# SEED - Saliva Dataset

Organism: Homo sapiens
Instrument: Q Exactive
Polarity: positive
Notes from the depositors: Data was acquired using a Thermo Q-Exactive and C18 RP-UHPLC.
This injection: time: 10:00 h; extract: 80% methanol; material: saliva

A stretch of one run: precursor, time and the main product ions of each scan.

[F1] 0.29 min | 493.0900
abundant, 25-100% at m/z 150.9768.
less abundant, 5-25% at m/z 381.0794 / 365.1054 / 210.9885 / 203.0526 / 150.9976 / 132.9875.
low abundance, 0-5% at m/z 185.0423 / 148.9609.

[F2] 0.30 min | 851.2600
abundant, 25-100% at m/z 365.1052 / 164.9304.
less abundant, 5-25% at m/z 837.5974 / 744.5181 / 509.1491 / 482.9109 / 415.2598 / 347.0930 / 159.9894.
low abundance, 0-5% at m/z 185.0419.

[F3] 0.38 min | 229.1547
abundant, 25-100% at m/z 142.0863 / 100.0757 / 70.0654.
less abundant, 5-25% at m/z 213.1634 / 170.0809 / 124.0757 / 114.0914 / 114.0551 / 60.0805 / 58.0649.

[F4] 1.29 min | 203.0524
abundant, 25-100% at m/z 203.0527.
less abundant, 5-25% at m/z 91.9139 / 84.9598 / 75.0506.

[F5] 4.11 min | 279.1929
abundant, 25-100% at m/z 279.1938.
less abundant, 5-25% at m/z 268.7802 / 204.0438 / 124.0860 / 95.0856 / 88.9436 / 84.9599 / 70.0652 / 57.9967.

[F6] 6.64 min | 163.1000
abundant, 25-100% at m/z 131.9743 / 113.9638 / 72.9374.
less abundant, 5-25% at m/z 163.0981 / 105.0336 / 90.9477.
low abundance, 0-5% at m/z 154.9902 / 100.0247 / 71.9297 / 55.9349.

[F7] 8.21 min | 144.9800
abundant, 25-100% at m/z 121.9662.
less abundant, 5-25% at m/z 144.9823 / 103.9556 / 62.9295.

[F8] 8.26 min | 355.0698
abundant, 25-100% at m/z 355.0701 / 285.0094 / 91.0574 / 73.0471.
less abundant, 5-25% at m/z 268.9786 / 131.0887 / 117.0733 / 95.0159 / 93.0365 / 79.0210.

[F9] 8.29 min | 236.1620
abundant, 25-100% at m/z 236.1615.
less abundant, 5-25% at m/z 121.0711 / 84.0371 / 78.8924 / 61.0271 / 60.8990.

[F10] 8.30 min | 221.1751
abundant, 25-100% at m/z 156.9697 / 138.9590.
less abundant, 5-25% at m/z 133.9533 / 131.9746 / 113.9637 / 94.0265 / 91.9133 / 81.0187.
low abundance, 0-5% at m/z 99.0236.

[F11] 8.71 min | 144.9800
abundant, 25-100% at m/z 121.9661.
less abundant, 5-25% at m/z 103.9555 / 62.9294.
low abundance, 0-5% at m/z 144.9822.

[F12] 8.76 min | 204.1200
abundant, 25-100% at m/z 131.9742 / 113.9637.
less abundant, 5-25% at m/z 154.9902 / 72.9375.
low abundance, 0-5% at m/z 187.0979 / 163.0979 / 112.9667.

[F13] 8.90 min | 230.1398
abundant, 25-100% at m/z 230.1419.
less abundant, 5-25% at m/z 149.0823 / 149.0709 / 148.0870 / 130.8567 / 81.9614.

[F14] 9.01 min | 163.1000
abundant, 25-100% at m/z 163.0978 / 131.9743 / 113.9638 / 72.9374.
less abundant, 5-25% at m/z 123.0791 / 122.0713 / 90.9478.
low abundance, 0-5% at m/z 136.0868 / 133.9539 / 71.9294.

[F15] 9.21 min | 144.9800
abundant, 25-100% at m/z 121.9662.
less abundant, 5-25% at m/z 144.9823 / 103.9556 / 62.9295.

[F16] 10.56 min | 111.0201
abundant, 25-100% at m/z 97.0096 / 89.0023 / 88.0043.
less abundant, 5-25% at m/z 106.0151 / 98.0073.
low abundance, 0-5% at m/z 81.8664 / 64.9847.

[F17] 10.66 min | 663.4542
abundant, 25-100% at m/z 551.3273 / 495.2668 / 439.2042.
less abundant, 5-25% at m/z 496.2719 / 383.1402 / 327.0773 / 320.6656 / 227.1690 / 130.1565 / 57.0704.

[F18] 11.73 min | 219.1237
abundant, 25-100% at m/z 219.1273 / 178.0975 / 177.1143 / 177.0771 / 136.0618 / 136.0506.
less abundant, 5-25% at m/z 176.0935 / 160.0869 / 137.0715 / 135.0917.

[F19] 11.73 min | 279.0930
abundant, 25-100% at m/z 279.0929 / 219.0569.
low abundance, 0-5% at m/z 178.0972 / 111.9125 / 62.0449.
